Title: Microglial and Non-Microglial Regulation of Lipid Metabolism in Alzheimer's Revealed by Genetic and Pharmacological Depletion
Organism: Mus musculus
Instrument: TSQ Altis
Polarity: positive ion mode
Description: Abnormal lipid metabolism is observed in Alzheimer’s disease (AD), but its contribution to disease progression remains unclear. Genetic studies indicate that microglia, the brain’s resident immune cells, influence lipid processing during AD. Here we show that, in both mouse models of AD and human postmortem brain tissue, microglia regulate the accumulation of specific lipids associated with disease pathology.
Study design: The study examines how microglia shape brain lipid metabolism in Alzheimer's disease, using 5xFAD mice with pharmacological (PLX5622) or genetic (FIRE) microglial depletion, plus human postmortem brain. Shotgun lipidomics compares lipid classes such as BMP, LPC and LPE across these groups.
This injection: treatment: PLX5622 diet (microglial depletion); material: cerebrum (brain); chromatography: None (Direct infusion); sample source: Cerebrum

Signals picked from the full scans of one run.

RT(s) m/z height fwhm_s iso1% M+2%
723 589.9 1.9e5 134 - -
724 667.1 2.4e5 166 - -
724 880.2 2.3e5 14 - -
724 665.6 1.7e5 23 - -
724 656.0 1.7e5 4 - -
725 882.1 2.6e5 7 - -
725 863.4 2.5e5 13 - -
725 917.6 2.5e5 168 - -
725 897.9 2.2e5 8 - -
725 645.3 2.0e5 4 - -
725 662.3 2.0e5 10 - -
725 564.5 1.6e5 8 - -
725 522.1 1.5e5 128 - -
725 602.6 1.3e5 15 - -
726 588.8 2.5e5 143 - -
726 535.7 2.4e5 14 - -
726 926.9 2.0e5 130 - -
726 538.8 1.8e5 4 - -
726 652.0 1.5e5 8 - -
726 985.4 1.5e5 12 - -
727 637.7 1.8e5 128 - -
727 611.9 1.6e5 18 - -
728 889.1 2.2e5 131 - -
728 955.9 1.9e5 11 - -
728 556.9 1.8e5 26 - -
728 583.0 1.8e5 5 - -
728 642.1 1.7e5 8 - -
728 620.4 1.6e5 24 - -
729 882.9 2.7e5 18 - -
729 875.2 2.5e5 138 - -
729 965.3 2.4e5 17 - -
729 704.9 1.8e5 5 - -
729 594.6 1.7e5 9 - -
730 553.5 2.6e5 132 - -
730 930.0 2.6e5 163 - -
730 647.0 2.5e5 7 - -
730 729.2 2.1e5 7 - -
730 998.8 2.1e5 16 - -
730 540.9 2.0e5 6 - -
730 678.7 2.0e5 162 - -
730 608.4 1.7e5 137 - -
730 584.4 1.5e5 13 - -
731 883.4 2.3e5 14 - -
731 720.9 2.2e5 11 - -
731 937.0 2.1e5 140 - -
731 539.3 1.8e5 7 - -
731 620.0 1.7e5 10 - -
731 578.4 1.5e5 32 - -
732 964.7 2.7e5 25 - -
732 633.5 2.5e5 158 - -
732 579.8 2.3e5 9 - -
732 945.0 2.2e5 6 - -
732 648.0 2.1e5 8 - -
732 923.2 2.1e5 15 - -
732 658.1 1.7e5 10 - -
732 577.2 1.6e5 10 - -
733 716.1 2.5e5 151 - -
733 966.1 2.2e5 18 - -
733 876.1 2.1e5 15 - -
733 672.0 1.9e5 28 - -
733 593.9 1.8e5 16 - -
733 571.0 1.7e5 13 - -
733 625.9 1.6e5 16 - -
733 555.8 1.4e5 13 - -
734 891.6 2.7e5 193 - -
734 977.7 2.4e5 156 - -
734 911.0 1.9e5 21 - -
734 576.6 1.8e5 152 - -
735 996.2 2.6e5 26 - -
735 572.2 2.3e5 5 - -
735 592.3 1.7e5 10 - -
735 590.7 1.6e5 22 - -
735 567.9 1.6e5 43 - -
735 558.3 1.6e5 8 - -
735 540.0 1.4e5 8 - -
735 569.9 1.4e5 9 - -
736 978.6 2.6e5 202 - -
736 574.1 2.3e5 19 - -
736 927.3 2.2e5 13 - -
736 976.8 2.0e5 30 - -
736 640.1 1.9e5 138 - -
736 635.9 1.8e5 152 - -
737 872.3 2.6e5 24 - -
737 949.8 2.3e5 150 - -
737 559.3 2.2e5 166 - -
737 987.5 2.0e5 22 - -
737 557.4 1.6e5 8 - -
738 992.4 2.2e5 18 - -
738 947.4 2.2e5 141 - -
738 610.2 2.0e5 22 - -
738 555.2 2.0e5 44 - -
738 650.5 1.8e5 9 - -
738 644.1 1.6e5 6 - -
738 540.5 1.1e5 5 - -
739 930.3 2.1e5 8 - -
739 948.1 2.0e5 8 - -
739 663.0 2.0e5 15 - -
739 607.8 1.3e5 28 - -
740 706.6 2.6e5 17 - -
740 669.8 2.3e5 5 - -
